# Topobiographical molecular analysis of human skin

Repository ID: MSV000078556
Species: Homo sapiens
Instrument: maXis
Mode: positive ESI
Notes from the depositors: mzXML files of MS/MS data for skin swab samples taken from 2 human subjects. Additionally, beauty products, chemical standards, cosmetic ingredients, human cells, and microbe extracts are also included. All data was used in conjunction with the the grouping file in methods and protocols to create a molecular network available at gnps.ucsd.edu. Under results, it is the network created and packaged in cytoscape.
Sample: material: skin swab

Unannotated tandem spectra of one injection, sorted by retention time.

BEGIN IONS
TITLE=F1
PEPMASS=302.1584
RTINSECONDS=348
105.0338 286
106.0357 50
163.0757 999
164.0788 106
165.0791 35
227.1145 21
END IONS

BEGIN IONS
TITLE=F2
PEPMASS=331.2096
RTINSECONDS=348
105.0335 371
106.0381 77
111.1155 40
123.9551 44
125.1355 35
149.0598 999
150.0662 121
163.0723 32
191.1479 37
215.0197 35
219.2148 39
224.0988 35
225.0313 33
241.0637 42
278.2149 35
289.1523 79
291.2002 37
293.2224 33
299.1177 39
312.1514 56
329.1795 25
END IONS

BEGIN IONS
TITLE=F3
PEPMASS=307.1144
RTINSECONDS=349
105.0343 346
123.0800 208
127.1092 133
128.0637 127
131.0895 133
152.0804 144
153.0887 196
154.0976 115
160.9923 115
163.0769 999
163.1056 133
164.0749 248
165.0871 127
171.0382 162
171.1059 115
174.1333 133
189.0753 115
195.1126 127
205.1246 121
218.0710 127
220.1458 121
222.1771 133
234.1041 133
245.1864 144
249.1908 121
255.8666 121
263.0787 127
271.1729 231
278.1185 144
285.0780 139
287.2152 127
289.1882 156
291.1954 225
305.1722 150
305.2082 231
305.3042 144
END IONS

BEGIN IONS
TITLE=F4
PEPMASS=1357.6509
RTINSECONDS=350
95.0475 139
131.0864 194
145.1011 128
169.0989 133
171.1189 133
184.1136 122
193.1012 128
207.1159 133
237.1224 161
290.1493 161
292.1508 128
337.1988 133
340.8376 150
389.2515 144
459.2520 133
677.3453 133
735.3693 155
926.5546 133
939.4901 139
997.4465 200
1056.4906 128
1057.4550 244
1118.4916 172
1177.5177 272
1178.4968 178
1237.5319 477
1238.5298 483
1239.5140 239
1297.5431 999
1298.5426 922
1299.5575 222
1300.5702 133
1352.6177 278
1353.6140 166
1354.6245 411
1355.6240 133
END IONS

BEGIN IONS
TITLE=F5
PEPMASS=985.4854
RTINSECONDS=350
97.1015 600
119.0810 777
129.0698 888
131.0827 977
136.0827 533
143.0916 533
145.1032 621
147.1198 799
151.1135 555
169.1005 710
197.1397 999
204.0849 600
205.0960 932
238.1767 533
296.1677 555
363.2277 999
425.2529 666
445.2302 777
478.3050 555
520.3035 533
521.3699 555
552.3606 533
565.2740 688
566.2906 688
595.1525 555
625.3008 600
639.7368 600
685.3160 710
745.3412 910
784.3811 621
805.3391 688
827.6942 600
833.3896 555
981.4606 621
982.4799 777
983.5552 644
END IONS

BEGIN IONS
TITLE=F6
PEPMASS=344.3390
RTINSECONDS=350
105.0331 469
106.0374 90
106.0863 100
111.0798 50
125.0945 45
149.0554 50
151.1453 61
162.9762 69
163.0758 999
163.1463 50
164.0811 237
165.0790 97
189.1656 79
217.0769 82
236.2445 66
240.2276 50
263.2045 53
271.0683 55
271.2483 55
283.2607 224
284.2713 76
285.9314 50
293.2011 53
303.6703 50
308.1561 74
309.2425 100
317.1344 61
327.0789 53
341.3557 55
341.3994 50
342.3594 61
END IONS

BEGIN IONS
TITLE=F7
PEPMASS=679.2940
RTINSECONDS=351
128.9991 47
135.0803 48
136.0874 39
139.0747 67
147.1150 47
149.0578 50
153.0776 48
182.1093 41
184.0677 50
185.1348 47
214.1323 48
221.1154 50
228.1287 41
283.1578 41
329.2543 43
337.1046 537
338.1094 155
339.1109 54
365.1352 999
365.1840 54
366.1364 242
398.2385 43
412.2018 43
419.2798 47
420.2452 45
470.2239 43
572.8073 41
601.3869 41
626.4329 43
629.4456 50
658.4427 41
661.4372 60
665.4250 43
675.4205 56
676.4302 52
677.3987 58
END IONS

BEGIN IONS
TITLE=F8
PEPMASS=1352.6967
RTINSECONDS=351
104.1071 474
156.0933 242
161.1008 252
167.0867 252
169.1066 282
201.1264 262
209.1293 323
237.1285 242
251.1405 313
254.1617 242
284.1490 242
285.1687 242
286.1600 242
287.1666 252
315.1724 242
330.1977 262
331.2524 252
340.1809 252
378.1911 272
381.2323 293
417.2280 242
435.2729 404
436.2661 444
453.2745 333
475.8584 252
665.0763 272
675.3550 272
937.3986 464
1117.4752 333
1118.4998 252
1178.5182 262
1237.5105 999
1238.5225 272
1297.5400 757
1298.5404 444
1299.5551 252
END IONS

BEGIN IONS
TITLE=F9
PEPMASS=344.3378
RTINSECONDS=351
95.0903 70
105.0339 639
106.0344 42
106.0896 70
116.9988 57
130.0628 50
131.9287 60
135.1174 50
145.0701 57
153.0876 47
163.0753 999
164.0773 122
165.0796 50
166.0928 57
171.0306 72
172.0305 50
186.9220 60
217.1943 70
283.2645 162
284.2645 42
295.1697 50
296.3000 55
308.2611 50
327.0756 50
327.2734 52
342.2157 52
END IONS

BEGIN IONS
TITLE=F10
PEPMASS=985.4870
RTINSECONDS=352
131.0839 435
135.0815 838
145.0973 822
147.1162 403
157.0999 596
162.1449 435
163.1083 403
169.0986 951
179.0875 612
181.0988 886
182.1067 516
183.1196 500
195.1128 403
197.1370 419
221.1317 677
245.0592 500
275.1863 451
303.2085 999
313.2801 500
335.1904 403
363.2312 919
364.2393 741
367.1302 451
445.2381 451
506.2640 596
521.2885 483
544.2928 483
625.3027 774
626.3063 516
638.8776 483
685.3180 725
745.3452 612
805.3709 596
905.4005 435
981.4761 806
982.4857 548
END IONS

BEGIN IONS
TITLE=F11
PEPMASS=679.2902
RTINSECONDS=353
111.0778 44
133.0982 35
157.1036 35
163.0753 50
164.1485 37
164.9953 37
231.1387 35
233.0803 50
243.1116 35
245.1401 40
280.2981 37
286.1227 39
308.1723 44
315.2038 37
321.1838 37
335.1977 34
337.1051 602
337.2319 37
338.1122 206
339.1111 66
348.1703 34
365.1371 999
365.7487 35
366.1385 287
367.1414 56
371.2493 34
379.1973 35
389.2557 37
393.9455 37
399.2198 35
411.2137 37
469.0997 37
527.1060 35
537.7169 42
676.8496 40
677.3353 44
END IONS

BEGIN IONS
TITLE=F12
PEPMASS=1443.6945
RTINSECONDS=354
135.0827 338
175.1055 369
193.0990 323
206.0997 323
243.1363 384
251.1406 353
254.1143 415
266.1643 399
285.1722 338
295.1593 507
296.1713 369
333.1731 353
413.2683 399
443.2834 369
581.3413 553
583.3383 338
784.4037 353
841.5543 461
998.1312 338
1075.2889 338
1143.4872 507
1160.0543 446
1204.5382 599
1217.4120 338
1238.8721 353
1263.5326 446
1278.0081 399
1323.5621 799
1325.5808 569
1326.5870 768
1383.5778 968
1384.5779 983
1385.5361 369
1385.5995 999
1439.6621 492
1440.6440 553
END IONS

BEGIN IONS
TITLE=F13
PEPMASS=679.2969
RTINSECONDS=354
91.0567 20
317.1730 38
335.1895 68
337.1056 999
337.2007 33
338.1071 200
339.1173 65
341.2086 39
365.1356 644
366.1408 218
367.1425 53
367.2483 24
505.7630 20
645.4423 24
677.3356 104
END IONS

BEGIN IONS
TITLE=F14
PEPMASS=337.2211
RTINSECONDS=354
105.0333 999
127.0712 636
133.0683 696
133.1073 575
149.1331 606
153.0924 575
160.9874 575
163.0753 575
167.1038 696
174.1387 606
175.1503 636
195.1254 575
197.0784 636
210.0603 575
218.9117 606
227.0580 696
237.1500 575
239.0644 636
252.0015 575
261.2182 636
265.0044 606
307.1414 666
311.0564 575
319.2285 485
335.1993 969
END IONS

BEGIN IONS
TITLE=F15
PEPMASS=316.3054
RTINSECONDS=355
76.8946 42
104.9007 39
105.0341 253
106.0401 52
106.0863 999
107.0909 81
108.0395 44
108.0746 56
109.1009 37
133.0971 42
135.0619 39
139.1099 42
149.0595 613
150.0624 102
151.0012 44
151.0607 62
164.9850 39
167.0695 33
168.0741 46
185.0807 44
187.0034 39
190.9885 39
209.0645 52
211.2087 52
236.0949 46
236.9908 50
255.2307 461
256.2322 66
257.2404 39
281.2542 46
298.2037 46
298.2766 189
299.2793 64
314.2254 44
314.2870 35
314.3444 46
END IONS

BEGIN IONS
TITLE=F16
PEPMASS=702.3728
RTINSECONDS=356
105.0336 125
163.0755 274
164.0800 38
343.1549 158
344.1557 41
365.1367 999
END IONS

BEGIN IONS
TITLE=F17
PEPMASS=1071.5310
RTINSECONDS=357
120.0942 403
146.1064 467
159.1170 435
163.1464 419
170.1036 451
184.1218 483
221.1402 999
247.1489 628
275.1657 419
329.2282 564
330.2241 660
347.2359 419
389.2442 532
390.2554 532
391.2499 612
449.2718 693
450.2657 435
509.2930 564
510.2872 451
531.2697 419
588.8400 515
591.3030 532
651.3111 419
699.4615 467
711.3285 660
757.3889 435
771.3558 676
772.3650 645
831.3735 564
891.3776 451
891.4200 709
892.4005 435
951.4265 580
952.4349 467
990.4766 709
1068.5150 741
END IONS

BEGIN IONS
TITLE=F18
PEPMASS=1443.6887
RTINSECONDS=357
128.0593 194
191.1342 194
197.1342 203
211.1412 221
215.1305 221
245.1338 212
264.1765 221
313.2061 203
329.1823 247
363.2055 221
367.1683 194
377.1982 194
479.3062 194
659.3821 194
693.2777 194
903.3957 292
943.4681 203
1083.4832 265
1143.5299 274
1203.4995 230
1263.5564 371
1265.5309 221
1323.5511 477
1324.5680 318
1325.5214 292
1325.5775 230
1326.5734 203
1383.5779 999
1384.5859 689
1385.6138 265
1386.5823 203
1387.5820 265
1439.6598 194
1440.6228 194
1440.6510 221
1441.6965 221
END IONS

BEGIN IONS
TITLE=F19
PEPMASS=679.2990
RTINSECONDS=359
111.0778 47
117.0740 40
125.0955 43
145.1012 52
147.1151 42
193.0935 43
195.0767 47
201.8943 40
205.0308 40
221.1560 42
227.1509 45
242.2041 42
261.1123 51
277.2130 45
279.1733 42
302.1998 40
335.8787 51
337.1049 766
338.1099 253
343.1616 49
365.1359 999
366.1392 229
379.1135 40
382.2154 54
435.2745 40
507.3875 42
538.7271 40
560.3520 42
563.3634 45
566.6810 43
650.1486 40
658.4279 45
675.4072 63
676.3790 42
677.3821 60
677.4681 43
END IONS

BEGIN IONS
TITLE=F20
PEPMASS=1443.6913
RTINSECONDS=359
117.0633 228
119.0854 219
129.0760 245
169.1042 193
183.1169 202
219.1236 245
223.1400 210
233.1136 193
281.1542 210
287.1768 202
291.1595 193
311.1703 386
443.2709 193
462.2821 289
508.2119 202
521.2947 254
691.4468 193
804.3469 202
1023.4560 237
1143.5016 193
1203.5505 228
1204.5281 202
1263.5436 193
1323.5529 561
1324.5577 473
1325.5614 351
1326.5874 219
1336.7957 193
1383.5717 999
1384.6047 692
1385.5841 429
1387.6023 210
1393.9266 202
1438.6677 342
1439.6329 193
1440.6550 202
END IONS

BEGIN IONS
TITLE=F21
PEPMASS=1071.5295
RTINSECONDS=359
91.0548 453
115.0521 406
117.0674 390
119.0832 547
137.0959 390
143.0805 390
155.0884 609
171.0956 453
181.1019 999
194.1042 531
195.1137 656
199.1099 547
217.0946 562
221.1312 562
233.1318 437
250.1538 437
274.1837 422
282.1919 422
329.2267 562
389.2455 765
509.2870 734
510.3037 422
531.2789 594
591.2998 500
651.3231 999
701.4050 547
712.3610 468
771.3549 999
831.3839 796
832.3893 515
990.4589 625
1067.5098 890
1067.5875 531
1067.6633 468
1068.4933 422
1069.5331 453
END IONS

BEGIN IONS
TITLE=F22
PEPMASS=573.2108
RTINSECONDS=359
93.0712 229
111.0861 220
120.0833 220
123.0139 238
125.0977 202
133.0881 220
150.0658 202
173.1118 229
187.1530 211
193.0824 202
209.1071 220
227.1330 211
227.1619 220
241.1535 248
243.1518 211
261.1053 816
262.1111 211
267.1513 220
280.2049 229
321.6613 211
333.1695 202
337.1060 999
338.1086 550
338.1525 220
342.1126 257
345.7556 229
365.1323 596
383.2966 266
385.2156 202
494.3149 211
518.8264 211
536.9978 229
541.8140 220
542.3291 238
553.3419 477
563.2453 211
END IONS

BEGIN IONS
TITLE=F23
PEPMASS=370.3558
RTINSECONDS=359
91.0529 277
105.0342 289
130.0854 229
156.1108 265
163.0753 433
165.0336 277
165.1230 241
183.1384 277
185.1132 277
192.8891 265
203.1788 193
213.1172 229
221.1264 337
229.1419 241
230.1543 229
234.2320 229
249.0905 253
251.2365 241
254.2094 301
257.2234 253
260.1814 229
265.2536 229
267.0473 229
267.1513 229
279.2344 313
309.2802 951
310.2848 373
339.1953 265
350.3140 229
351.1576 325
353.2701 999
354.2023 229
354.2676 217
354.3595 229
368.1503 277
368.2935 241
END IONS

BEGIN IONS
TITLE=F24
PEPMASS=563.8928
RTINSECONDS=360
102.0713 143
121.0614 124
149.0600 999
189.1028 124
193.0866 381
198.0509 138
222.0972 119
253.2498 124
263.1789 124
285.1857 119
301.0257 119
329.2076 119
341.1035 751
346.2104 129
359.1248 114
377.1848 119
403.2389 119
407.1115 143
484.3403 148
496.8023 119
497.7999 133
499.2604 129
525.4001 124
543.3821 198
551.1899 213
552.8658 257
553.3685 321
553.8716 178
555.3392 178
559.8154 119
561.2272 133
561.2932 158
561.3741 865
561.4982 124
561.8831 761
562.3807 277
END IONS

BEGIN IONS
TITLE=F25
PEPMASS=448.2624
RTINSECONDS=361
98.9737 68
105.0338 660
106.0391 71
120.0877 81
122.0961 81
143.1273 71
145.0652 78
146.8138 71
149.0597 467
150.0596 68
151.0623 81
159.1110 75
163.0757 999
164.0774 200
165.0911 75
165.1255 68
166.0850 81
167.1070 78
173.0647 68
175.0950 166
178.1070 68
189.0044 81
193.1515 81
211.0932 68
213.0766 71
221.1393 78
267.0116 75
269.2188 75
277.2120 95
303.1563 71
343.2572 71
367.1120 71
378.9262 81
385.1345 78
387.1129 78
405.2843 85
END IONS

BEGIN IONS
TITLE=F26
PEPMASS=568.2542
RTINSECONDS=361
105.0338 178
111.0463 27
134.1392 25
149.0598 999
150.0611 77
164.0797 24
193.0161 24
193.0855 594
193.1123 31
194.0911 61
203.1079 25
209.1162 33
327.1760 26
340.2579 26
341.1016 607
342.1049 119
343.1096 45
357.2170 27
362.2322 31
385.1233 92
385.7527 25
399.2262 30
399.2748 26
427.7288 25
453.3463 42
496.4034 27
531.3659 48
531.5060 30
533.3549 35
547.2559 31
551.1967 30
552.1971 25
561.9247 32
565.3115 58
566.3195 47
566.4291 31
END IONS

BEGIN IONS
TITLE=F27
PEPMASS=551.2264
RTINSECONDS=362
105.0341 326
106.0360 49
109.0627 55
131.0805 47
144.0779 71
149.0594 999
149.0967 49
150.0611 301
156.0909 51
163.0780 84
186.1344 55
193.0864 323
194.0865 91
205.0791 51
212.1807 44
223.0783 58
243.1295 49
267.1609 53
278.2181 55
341.1025 69
342.1051 51
351.1504 120
356.2594 47
374.2191 62
377.2097 51
379.3481 55
381.2751 49
385.1237 47
395.2819 49
425.1627 49
518.3780 51
519.0029 60
526.4896 49
527.9916 53
528.0236 55
548.3613 53
END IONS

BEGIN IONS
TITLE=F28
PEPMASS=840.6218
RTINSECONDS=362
97.0643 328
105.0352 624
118.8360 328
120.0920 343
121.0645 656
121.1007 343
125.0977 343
133.0912 343
136.1152 359
149.0988 328
153.0850 328
177.1134 390
179.0023 375
189.1602 359
209.0500 375
215.1070 343
233.1867 687
234.1934 343
315.1936 421
336.1774 359
339.9646 515
343.2277 343
350.2023 359
351.2076 359
365.1310 515
395.1182 359
396.2849 375
413.1712 343
423.2831 343
567.2394 343
668.3671 343
766.8730 343
767.8920 343
776.2947 437
823.5437 999
824.5477 343
END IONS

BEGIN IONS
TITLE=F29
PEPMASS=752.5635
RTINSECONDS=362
117.0730 632
118.0764 323
119.0875 338
121.0639 940
128.0660 382
133.0614 397
142.0992 353
147.0827 632
150.0645 382
159.1173 323
163.1108 323
177.1220 441
197.1174 353
198.0312 323
231.1748 338
233.1908 558
234.1917 323
253.1502 338
263.1553 323
304.1694 397
311.2036 323
315.1725 338
341.6640 411
353.2711 338
401.2238 353
409.1800 323
414.2510 382
417.0722 323
440.2744 323
441.1259 323
454.7295 323
493.2368 382
514.2579 323
634.2823 367
701.4312 353
735.4973 999
END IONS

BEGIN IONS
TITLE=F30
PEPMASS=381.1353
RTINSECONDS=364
102.9470 85
105.0332 999
106.0374 89
147.0789 82
149.9790 78
157.0945 74
163.0758 631
164.0782 74
167.9854 78
168.9930 74
171.1372 74
175.1503 85
181.1180 93
193.9703 100
198.0173 74
201.1238 78
212.9819 74
226.0022 130
229.9854 89
233.9969 119
234.9995 74
240.0092 78
244.0188 82
252.0078 189
258.2384 74
270.0109 82
280.2282 78
283.2417 82
297.9955 149
298.9924 78
308.0551 85
310.0499 412
316.0047 275
328.0590 160
334.0120 230
345.2419 89
END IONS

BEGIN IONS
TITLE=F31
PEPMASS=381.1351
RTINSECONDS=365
105.0338 999
106.0388 361
125.0644 85
149.9736 149
163.0764 468
164.0826 102
168.9930 98
178.9891 94
184.9915 85
211.9842 81
218.2063 85
219.0117 94
219.9985 123
223.9738 94
226.0083 94
233.9974 89
235.0056 132
243.0093 81
244.0188 98
251.1659 94
252.0098 119
266.0263 119
267.0376 102
268.0099 81
272.0185 102
293.0488 106
310.0518 196
311.0613 204
313.0865 85
317.0025 128
328.0576 85
329.0647 145
330.0586 106
334.0149 204
365.3077 132
379.2940 85
END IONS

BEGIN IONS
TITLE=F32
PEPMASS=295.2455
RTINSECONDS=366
107.0848 89
109.0607 101
113.0942 84
119.0859 97
125.0933 97
127.0765 114
133.0969 198
135.1232 97
137.1332 84
147.1212 173
149.1333 101
151.1123 409
152.1107 84
160.9881 202
161.1386 164
163.1083 84
165.1434 114
171.1112 89
179.0053 97
180.1454 93
189.1247 152
197.0133 164
201.1576 89
206.9569 84
215.1217 84
231.2144 211
233.2138 97
239.0737 97
241.1920 89
257.2433 185
259.2038 362
276.8801 105
277.0757 135
277.2162 999
278.2178 245
279.2309 126
END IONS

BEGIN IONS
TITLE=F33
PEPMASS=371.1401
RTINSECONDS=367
105.0337 999
106.0375 60
107.0396 35
135.0435 72
151.9889 32
152.9868 32
163.0756 934
164.0800 117
166.9985 44
176.0092 35
194.0147 38
194.9769 48
208.9928 32
235.0116 46
255.0185 34
283.2719 41
293.0364 82
295.0195 53
300.0609 35
309.0999 63
310.0952 94
311.0569 73
311.0901 34
313.0553 115
316.0063 32
337.0288 51
356.1960 38
368.1390 51
369.1135 93
369.2898 54
END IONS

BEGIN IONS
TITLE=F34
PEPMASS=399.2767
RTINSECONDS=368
101.0947 72
105.0337 190
106.0383 64
117.0720 70
126.9257 64
143.0072 99
163.0449 56
163.0762 477
195.1212 62
199.0722 999
200.0748 54
201.0785 54
201.1436 70
225.0891 78
225.1627 51
239.1568 51
243.0931 94
245.2311 56
271.1570 51
272.1729 64
299.1628 900
300.1626 131
301.1639 96
323.2646 56
333.2859 51
340.2693 54
343.1888 62
381.2561 64
397.2913 62
END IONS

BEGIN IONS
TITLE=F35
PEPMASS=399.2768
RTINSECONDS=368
98.9855 108
105.0333 325
119.0855 70
125.0000 73
135.0782 70
143.0163 70
155.1114 66
163.0758 604
164.0758 84
199.0727 992
200.0765 52
225.0912 70
226.0975 80
228.1440 87
230.1544 91
233.1593 70
237.2237 77
242.0248 91
243.1055 77
250.2657 73
255.1299 63
267.1905 77
287.1905 70
299.1615 999
300.1653 143
310.3100 59
364.2884 70
382.2859 52
382.3258 70
383.2339 73
END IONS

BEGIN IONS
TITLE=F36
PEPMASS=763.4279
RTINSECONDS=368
105.0330 50
109.0982 26
146.9813 43
155.1139 30
158.9757 32
171.1165 27
177.1321 29
201.0957 27
203.0469 34
205.0993 28
213.1232 29
215.0264 40
221.0531 106
227.1301 53
256.1756 30
264.0797 34
295.1391 28
321.1484 91
322.1480 30
333.1516 28
363.2740 27
365.1338 185
366.1359 43
399.1084 38
417.0834 63
419.2701 28
421.2323 999
422.2361 285
423.2350 28
435.0892 79
436.0855 55
437.0805 73
441.0930 31
591.2648 27
594.7993 27
760.2149 27
END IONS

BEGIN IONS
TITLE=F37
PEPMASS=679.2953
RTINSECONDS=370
307.2599 26
337.1039 407
337.2032 45
338.1081 85
339.1145 30
355.2120 22
365.1359 999
366.1391 274
367.1376 74
677.4288 24
END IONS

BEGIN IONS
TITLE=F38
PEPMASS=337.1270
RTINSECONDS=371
95.0864 856
105.0311 856
106.0381 749
111.1134 713
129.1257 678
147.1151 821
151.0794 785
154.0805 678
162.0613 749
193.1570 713
234.0069 892
241.0513 678
277.0256 678
301.0913 785
313.1032 999
317.2762 821
328.6883 785
333.1732 821
335.1467 678
335.2132 785
END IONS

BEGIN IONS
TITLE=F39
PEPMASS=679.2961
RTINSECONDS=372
107.0848 33
120.0703 20
163.1541 25
199.1577 22
321.2408 22
335.2146 27
337.1044 396
337.2072 34
338.1062 178
339.1190 32
365.1359 999
366.1379 356
367.1398 44
368.1504 20
396.1823 20
521.3067 22
583.3721 23
659.3946 22
676.3480 32
677.3505 21
677.4180 36
END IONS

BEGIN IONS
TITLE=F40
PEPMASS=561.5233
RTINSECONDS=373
95.0864 428
105.0732 410
119.0852 428
123.0426 464
123.1180 446
130.0718 446
135.0804 642
141.0914 571
147.1160 500
149.0943 393
149.1330 393
151.1517 482
158.1070 393
159.1220 428
207.1744 410
227.2027 410
235.1733 446
261.1155 410
261.2247 410
301.2169 678
307.2008 446
307.2634 642
321.2816 606
321.9218 428
322.0574 464
394.3008 446
405.7208 500
417.3364 446
431.3842 642
435.3477 410
447.4289 446
469.3322 428
498.4892 410
509.8985 428
519.5287 410
543.4762 999
END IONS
